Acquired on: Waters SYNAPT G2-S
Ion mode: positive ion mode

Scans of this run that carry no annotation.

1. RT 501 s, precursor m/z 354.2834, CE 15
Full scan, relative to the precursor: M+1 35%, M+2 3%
120.881  53;
136.882  36;
182.883  47;
185.013  70;
195.070  30;
201.902  49;
207.881  47;
217.016  30;
254.870  42;
256.855  100;
267.997  34;
268.260  36

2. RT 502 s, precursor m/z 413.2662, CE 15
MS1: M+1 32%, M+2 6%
125.018  26;
142.997  29;
191.032  33;
229.036  50;
243.126  21;
301.776  37;
326.684  56;
373.181  23;
413.266  100

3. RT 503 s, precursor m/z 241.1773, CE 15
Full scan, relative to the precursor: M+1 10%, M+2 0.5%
109.985  35;
112.053  44;
112.880  47;
118.849  67;
124.024  100;
127.132  44;
139.105  81;
143.120  56;
143.965  44;
147.186  39;
151.110  33;
160.999  88;
177.024  100;
177.881  77;
178.193  77;
183.018  35;
183.078  37;
187.883  37;
189.123  53;
189.903  72;
190.056  37;
197.087  58;
198.878  44;
203.992  47;
210.866  37;
211.946  70;
215.129  42;
216.859  42;
223.092  58;
228.091  47;
229.274  53;
235.082  60;
237.834  49

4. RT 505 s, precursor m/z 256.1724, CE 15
117.957  24;
117.962  100;
119.086  37;
132.068  53;
167.146  55;
170.073  65;
201.076  69;
213.124  60;
216.145  46;
228.146  46;
241.139  35

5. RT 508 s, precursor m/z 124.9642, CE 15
102.049  100

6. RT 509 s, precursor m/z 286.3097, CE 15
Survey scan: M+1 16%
100.954  69;
107.060  43;
107.087  50;
146.096  33;
173.860  40;
176.854  45;
176.865  43;
177.094  33;
187.073  79;
194.866  52;
195.049  36;
204.851  50;
229.232  45;
231.088  45;
234.901  64;
248.060  86;
268.302  100

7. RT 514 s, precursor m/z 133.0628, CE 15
101.964  36;
105.070  59;
106.075  100;
109.013  84;
117.959  84;
128.957  48

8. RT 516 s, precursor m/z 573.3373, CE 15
155.070  2;
156.980  2;
180.113  3;
201.835  2;
209.127  2;
215.059  3;
216.833  2;
217.140  2;
235.006  2;
246.030  3;
259.145  2;
276.820  2;
283.261  2;
299.159  2;
319.133  3;
387.214  4;
398.850  2;
412.296  2;
414.208  4;
415.230  3;
436.114  2;
456.983  3;
457.837  2;
479.137  3;
494.526  2;
512.566  5;
516.291  3;
525.293  2;
525.493  4;
527.293  2;
539.295  3;
554.843  2;
563.439  2;
565.651  2;
566.268  3;
573.337  100

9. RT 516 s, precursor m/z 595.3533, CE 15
148.826  44;
196.885  35;
200.094  35;
219.818  58;
221.079  44;
240.155  58;
242.000  100;
270.811  77;
286.739  37;
310.830  40;
311.128  40;
319.121  60;
349.062  53;
361.921  44;
365.824  35;
378.735  53;
403.183  74;
421.685  44;
427.255  35;
430.138  53;
451.894  37;
455.295  37;
470.126  56;
472.549  40;
483.842  35;
493.316  58;
505.005  60;
506.687  40;
513.231  65;
521.423  46;
527.781  58;
537.273  70;
555.222  44;
556.619  42;
579.275  40;
595.345  84

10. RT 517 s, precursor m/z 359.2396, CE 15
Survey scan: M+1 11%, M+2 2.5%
115.056  5;
119.085  60;
120.093  4;
185.120  8;
200.862  4;
272.807  5;
275.175  9;
321.210  10;
328.323  6;
336.086  4;
336.755  11;
340.357  26;
341.364  7;
341.370  6;
359.240  100

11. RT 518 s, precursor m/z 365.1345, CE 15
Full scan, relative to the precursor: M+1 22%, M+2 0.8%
100.051  39;
104.982  20;
105.034  27;
107.116  25;
110.088  44;
126.079  32;
130.904  38;
131.010  29;
164.167  21;
195.795  35;
212.150  23;
226.974  53;
237.063  36;
259.103  25;
261.758  21;
262.246  32;
270.075  37;
271.833  29;
283.738  43;
284.095  28;
293.951  40;
298.052  39;
299.831  23;
301.209  37;
308.725  29;
309.278  22;
324.323  23;
324.332  53;
324.386  22;
324.891  32;
326.284  24;
330.245  29;
341.026  21;
360.691  30;
361.835  37;
365.134  100

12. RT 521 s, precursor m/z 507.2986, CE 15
184.893  61;
189.982  70;
198.996  81;
220.932  43;
230.906  57;
282.922  27;
301.728  32;
327.278  25;
329.241  27;
335.185  75;
372.713  61;
374.792  50;
380.789  61;
385.752  27;
419.121  32;
444.841  27;
449.235  31;
464.302  27;
469.775  74;
507.293  100;
507.305  86

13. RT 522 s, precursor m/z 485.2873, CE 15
123.975  61;
133.086  45;
140.070  49;
200.860  85;
220.836  45;
254.852  55;
327.168  100;
329.776  55;
333.201  49;
404.246  97;
417.179  97

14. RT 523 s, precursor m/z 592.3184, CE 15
101.006  2;
139.073  2;
141.986  2;
147.091  2;
148.012  2;
154.891  3;
183.083  2;
198.880  2;
243.932  2;
250.099  2;
288.176  3;
289.105  2;
308.074  3;
319.692  2;
324.673  3;
331.170  3;
340.991  2;
341.360  2;
356.740  2;
378.369  2;
380.706  3;
381.262  2;
424.401  2;
435.215  2;
444.528  2;
445.164  2;
456.951  2;
458.428  2;
472.866  2;
478.685  2;
528.018  2;
528.934  3;
548.525  3;
564.979  2;
570.657  3;
592.317  100

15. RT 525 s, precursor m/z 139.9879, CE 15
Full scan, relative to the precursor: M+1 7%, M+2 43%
100.077  71;
100.957  37;
102.052  100;
132.968  37

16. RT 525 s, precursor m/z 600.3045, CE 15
121.039  36;
147.080  36;
186.910  31;
188.990  38;
200.860  29;
209.029  35;
227.207  49;
262.862  36;
297.274  47;
316.764  35;
326.277  44;
326.808  85;
328.818  47;
339.760  29;
371.747  84;
375.362  73;
377.444  51;
378.734  31;
379.281  91;
451.233  49;
455.214  53;
465.205  44;
483.306  49;
487.763  38;
499.232  29;
503.505  42;
507.272  38;
511.045  67;
525.287  40;
548.442  80;
555.087  53;
559.372  31;
569.687  45;
575.575  100;
581.342  64;
586.556  38

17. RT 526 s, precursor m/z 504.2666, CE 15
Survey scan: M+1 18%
108.878  9;
118.091  9;
138.931  8;
144.115  9;
147.161  8;
152.985  9;
155.098  8;
172.012  9;
198.864  9;
243.269  12;
253.033  8;
254.923  9;
277.316  12;
302.832  14;
302.932  9;
306.665  31;
306.798  18;
309.663  18;
315.850  10;
317.277  11;
340.077  12;
344.350  8;
374.982  9;
378.247  8;
379.272  9;
394.054  13;
412.097  8;
436.282  8;
440.908  9;
455.493  10;
458.010  8;
466.723  8;
480.154  8;
484.967  8;
496.147  11;
504.265  100

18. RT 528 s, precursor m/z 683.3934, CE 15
192.124  4;
294.992  4;
304.126  4;
346.968  5;
493.768  4;
497.701  6;
504.790  5;
522.287  6;
536.628  4;
547.079  3;
554.101  3;
563.046  3;
565.319  8;
570.468  4;
579.770  4;
581.816  3;
606.733  3;
620.332  4;
623.946  3;
624.885  3;
639.701  8;
640.040  9;
654.718  5;
655.050  11;
659.374  3;
659.447  3;
659.701  7;
660.032  7;
660.369  9;
660.384  4;
660.712  5;
660.773  5;
661.381  3;
661.865  4;
668.622  3;
683.398  100

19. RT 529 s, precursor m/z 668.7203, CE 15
143.086  6;
169.020  11;
183.099  9;
344.943  9;
362.767  7;
375.163  9;
385.168  6;
437.693  6;
455.991  13;
467.207  6;
559.302  17;
594.367  11;
596.265  11;
605.819  5;
610.686  12;
611.331  8;
624.306  7;
624.700  22;
625.028  48;
625.691  12;
625.869  13;
626.044  10;
627.366  7;
634.697  11;
638.367  19;
639.707  8;
640.348  6;
647.163  19;
649.356  6;
650.364  6;
653.388  6;
655.048  8;
664.239  8;
664.501  8;
666.351  13;
668.718  100

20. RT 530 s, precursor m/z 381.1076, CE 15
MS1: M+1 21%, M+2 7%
111.091  69;
121.889  78;
148.990  47;
150.059  94;
172.067  100;
176.851  47;
245.303  50;
278.059  44;
326.085  50

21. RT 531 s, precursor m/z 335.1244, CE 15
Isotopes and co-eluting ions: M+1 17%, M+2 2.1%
110.061  19;
119.874  29;
122.166  24;
140.187  20;
142.120  21;
152.153  17;
154.861  22;
158.929  14;
161.986  22;
163.111  15;
172.109  22;
175.914  28;
179.088  28;
190.081  16;
191.021  14;
195.919  18;
224.800  25;
224.814  19;
227.814  32;
230.040  17;
231.761  18;
239.754  22;
247.938  14;
260.826  28;
261.829  17;
264.861  21;
269.007  15;
270.790  15;
285.913  13;
286.314  16;
287.740  23;
290.311  14;
297.980  23;
304.691  19;
315.830  22;
335.125  100

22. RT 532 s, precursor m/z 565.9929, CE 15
121.068  1;
155.118  1;
271.150  1;
288.145  1;
331.172  1;
353.182  1;
407.196  1;
431.121  1;
434.729  1;
458.129  1;
464.249  1;
479.244  1;
482.027  1;
485.770  1;
486.250  1;
487.236  1;
493.263  1;
494.240  1;
495.248  1;
496.548  1;
503.578  1;
511.361  1;
516.394  1;
521.977  1;
524.618  1;
524.857  1;
537.286  1;
537.300  1;
538.038  1;
538.285  1;
541.315  1;
542.284  1;
552.079  1;
559.576  1;
564.293  1;
565.994  100

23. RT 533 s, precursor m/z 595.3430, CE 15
121.065  2;
174.099  2;
184.073  3;
186.077  2;
244.124  2;
247.205  2;
257.100  2;
287.289  2;
344.764  2;
351.095  5;
358.777  2;
376.128  2;
382.701  2;
383.949  2;
402.994  2;
455.089  2;
463.244  2;
474.091  2;
507.278  2;
516.389  2;
525.245  2;
533.616  4;
536.658  2;
543.176  3;
551.316  9;
551.987  2;
556.919  3;
561.327  2;
565.681  2;
566.321  2;
566.332  2;
569.317  2;
574.340  4;
581.016  3;
591.243  2;
595.348  100

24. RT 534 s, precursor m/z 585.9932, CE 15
128.154  12;
135.084  12;
139.075  15;
149.093  17;
184.891  26;
205.085  12;
226.128  12;
231.783  16;
275.111  31;
343.291  18;
348.193  14;
375.202  13;
376.706  17;
413.386  18;
440.209  17;
446.075  15;
450.529  25;
470.827  18;
471.242  17;
474.414  12;
493.256  29;
506.357  22;
510.493  28;
545.306  12;
559.290  23;
565.984  61;
566.003  51;
566.323  21;
566.348  20;
566.662  29;
566.983  51;
567.206  23;
571.947  13;
580.265  25;
583.125  22;
585.996  100

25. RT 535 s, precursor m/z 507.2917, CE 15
103.005  2;
104.011  1;
111.043  2;
152.804  2;
161.047  2;
172.980  2;
173.042  2;
242.847  1;
278.219  1;
287.146  2;
290.356  1;
312.335  2;
320.905  1;
331.849  1;
362.702  2;
363.175  1;
365.373  1;
371.295  1;
373.751  2;
375.197  2;
375.701  2;
383.733  2;
401.037  1;
402.429  2;
408.447  1;
418.328  1;
419.221  2;
428.236  1;
445.854  1;
451.213  1;
451.229  2;
478.725  2;
483.321  2;
488.463  1;
497.724  2;
507.291  100

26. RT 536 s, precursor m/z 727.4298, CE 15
661.396  1;
662.386  1;
684.364  1;
684.377  1;
684.399  1;
684.881  1;
691.893  1;
705.913  1;
727.430  100

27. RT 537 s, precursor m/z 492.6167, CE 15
100.977  30;
146.095  32;
160.974  27;
169.081  27;
199.093  26;
213.940  30;
216.221  20;
227.197  42;
233.066  50;
243.826  22;
244.849  26;
259.824  28;
269.818  22;
339.170  100;
350.962  45;
368.039  32;
369.292  20;
372.017  46;
375.206  20;
413.138  28;
413.319  20;
419.233  61;
420.325  19;
424.520  19;
426.758  22;
441.232  46;
450.114  26;
450.278  35;
455.254  19;
456.214  20;
469.093  31;
470.405  22;
477.156  47;
479.244  24

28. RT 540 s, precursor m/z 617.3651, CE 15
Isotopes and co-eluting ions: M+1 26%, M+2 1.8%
206.001  1;
441.236  1;
464.933  1;
527.977  1;
539.469  1;
550.985  1;
571.966  1;
573.832  1;
574.309  1;
595.324  1;
603.337  1;
617.365  100

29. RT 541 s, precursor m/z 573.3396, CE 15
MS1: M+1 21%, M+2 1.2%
419.222  1;
448.301  1;
463.746  1;
510.275  1;
531.724  1;
541.994  1;
573.339  100

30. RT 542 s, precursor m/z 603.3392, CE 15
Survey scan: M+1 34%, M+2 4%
131.073  2;
200.866  3;
227.127  7;
243.750  3;
272.059  4;
289.157  4;
293.935  3;
331.172  3;
386.096  3;
393.241  4;
400.795  3;
401.912  3;
435.218  3;
448.220  8;
461.701  4;
470.756  4;
479.244  4;
480.304  3;
480.556  4;
507.306  2;
543.725  3;
550.493  3;
552.307  2;
567.289  2;
569.306  3;
572.370  3;
573.339  2;
573.842  4;
574.339  5;
580.330  4;
581.295  5;
583.341  3;
586.240  3;
587.196  3;
599.323  3;
603.341  100

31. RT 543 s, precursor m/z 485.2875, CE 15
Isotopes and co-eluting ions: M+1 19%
111.042  1;
112.906  1;
171.062  1;
199.092  1;
204.805  1;
215.088  1;
233.133  1;
243.125  1;
247.981  1;
250.104  1;
271.152  1;
307.275  1;
315.171  1;
318.263  1;
319.305  1;
321.354  1;
331.169  1;
337.014  1;
337.856  1;
372.091  1;
375.197  1;
376.752  1;
387.841  1;
388.306  1;
391.195  1;
419.222  2;
420.230  1;
435.219  1;
440.261  1;
443.251  1;
443.311  1;
460.720  1;
462.379  1;
476.908  1;
485.287  100

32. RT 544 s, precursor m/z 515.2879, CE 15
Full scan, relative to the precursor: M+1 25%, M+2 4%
116.993  23;
117.023  29;
123.101  15;
126.067  21;
134.087  48;
185.894  16;
199.092  28;
215.108  22;
231.796  31;
240.170  30;
243.055  33;
271.144  24;
271.154  19;
296.902  22;
297.273  16;
299.123  15;
316.175  31;
337.742  32;
339.318  40;
346.145  32;
347.197  17;
362.347  16;
375.201  29;
378.336  20;
387.317  15;
407.003  36;
412.048  44;
414.487  27;
414.832  16;
419.212  17;
420.237  24;
441.774  26;
491.241  31;
494.027  24;
515.284  100;
515.293  31

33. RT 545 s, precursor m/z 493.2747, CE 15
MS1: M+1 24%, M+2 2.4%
105.045  45;
106.958  35;
122.926  61;
153.019  49;
160.042  51;
169.987  27;
184.891  27;
190.964  41;
195.100  43;
211.085  47;
211.206  41;
217.055  39;
227.902  69;
244.126  27;
259.106  31;
290.780  100;
302.872  51;
303.137  37;
370.681  39;
373.996  43;
375.197  35;
382.741  43;
391.778  29;
399.137  29;
408.726  49;
415.119  35;
416.365  35;
435.214  61;
452.231  37;
456.188  31;
463.246  29;
463.268  47;
464.282  67;
479.243  41;
482.129  35;
486.274  39

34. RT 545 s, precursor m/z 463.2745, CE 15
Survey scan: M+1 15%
155.014  1;
164.070  1;
169.082  1;
171.060  1;
182.191  1;
199.097  2;
215.089  1;
218.746  1;
227.201  1;
231.949  1;
257.133  1;
271.777  1;
292.300  15;
293.301  5;
301.157  1;
305.214  1;
310.306  3;
311.314  3;
315.171  1;
317.162  1;
332.171  1;
335.938  1;
337.157  1;
347.170  1;
352.383  1;
356.188  1;
375.198  1;
378.144  1;
384.267  2;
385.180  1;
420.121  1;
420.232  2;
442.730  1;
446.299  3;
451.912  2;
463.276  100

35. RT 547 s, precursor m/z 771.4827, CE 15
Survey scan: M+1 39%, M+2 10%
685.371  1;
686.379  1;
771.483  100

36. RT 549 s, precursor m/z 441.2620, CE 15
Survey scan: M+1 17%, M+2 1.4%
111.040  5;
133.088  9;
140.961  10;
155.066  5;
184.081  13;
185.083  18;
199.094  7;
199.101  4;
215.092  8;
220.019  4;
232.811  4;
234.981  6;
259.119  10;
277.078  6;
281.105  5;
317.095  4;
325.314  9;
331.174  7;
331.677  13;
375.124  5;
375.206  11;
398.186  5;
399.161  5;
401.154  8;
403.210  7;
405.109  7;
425.229  6;
434.816  6;
435.212  6;
441.265  100

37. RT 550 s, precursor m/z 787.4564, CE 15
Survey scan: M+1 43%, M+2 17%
184.074  2;
219.172  2;
245.062  1;
261.018  2;
281.997  1;
308.794  1;
351.043  1;
362.209  1;
385.182  1;
447.715  2;
482.872  1;
497.154  1;
530.706  1;
559.307  1;
564.332  1;
584.899  1;
585.608  1;
591.978  1;
605.544  1;
607.531  1;
608.846  1;
631.261  1;
644.743  1;
665.472  1;
667.390  1;
673.780  1;
675.335  1;
718.024  3;
724.580  2;
726.022  1;
738.050  2;
756.445  1;
757.460  1;
781.308  2;
785.472  3;
787.455  100

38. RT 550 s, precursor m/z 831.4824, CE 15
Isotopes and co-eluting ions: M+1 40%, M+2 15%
107.048  2;
127.078  1;
185.056  2;
199.096  2;
222.252  1;
226.947  2;
285.997  2;
286.958  1;
333.144  1;
357.201  1;
403.891  1;
425.726  1;
483.493  2;
488.963  2;
490.796  2;
508.746  1;
545.859  2;
576.809  2;
606.669  1;
613.404  2;
628.317  1;
646.859  3;
660.393  2;
668.356  2;
681.973  2;
691.383  1;
703.104  1;
712.387  2;
720.719  2;
727.415  3;
756.902  2;
763.231  3;
765.424  4;
785.954  3;
788.419  4;
831.484  100

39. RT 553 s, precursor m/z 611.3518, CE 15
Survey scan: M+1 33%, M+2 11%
113.053  6;
135.170  10;
139.070  9;
163.114  15;
201.866  19;
208.982  7;
229.907  7;
234.814  6;
243.857  9;
302.165  17;
303.198  6;
313.196  8;
325.309  9;
329.158  12;
350.800  8;
375.324  6;
426.815  12;
429.307  17;
446.871  8;
451.232  14;
454.799  7;
457.680  7;
476.426  10;
477.883  9;
479.247  11;
517.578  9;
529.404  10;
576.938  7;
578.323  8;
578.790  6;
578.814  14;
579.310  10;
580.031  8;
580.355  6;
580.855  16;
611.350  100

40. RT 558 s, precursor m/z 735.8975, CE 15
131.072  42;
147.081  46;
184.891  37;
199.093  94;
216.093  45;
216.836  66;
218.829  34;
219.137  61;
254.922  34;
271.066  34;
306.247  93;
321.126  37;
321.880  62;
334.142  35;
345.170  73;
356.865  100;
365.131  34;
407.041  38;
523.967  35;
528.794  41;
533.854  39;
545.928  65;
555.725  45;
561.102  79;
565.143  61;
608.943  41;
615.344  44;
619.402  37;
646.080  39;
656.017  35;
657.361  42;
665.703  42;
690.376  38;
706.324  44;
712.384  59;
735.904  45
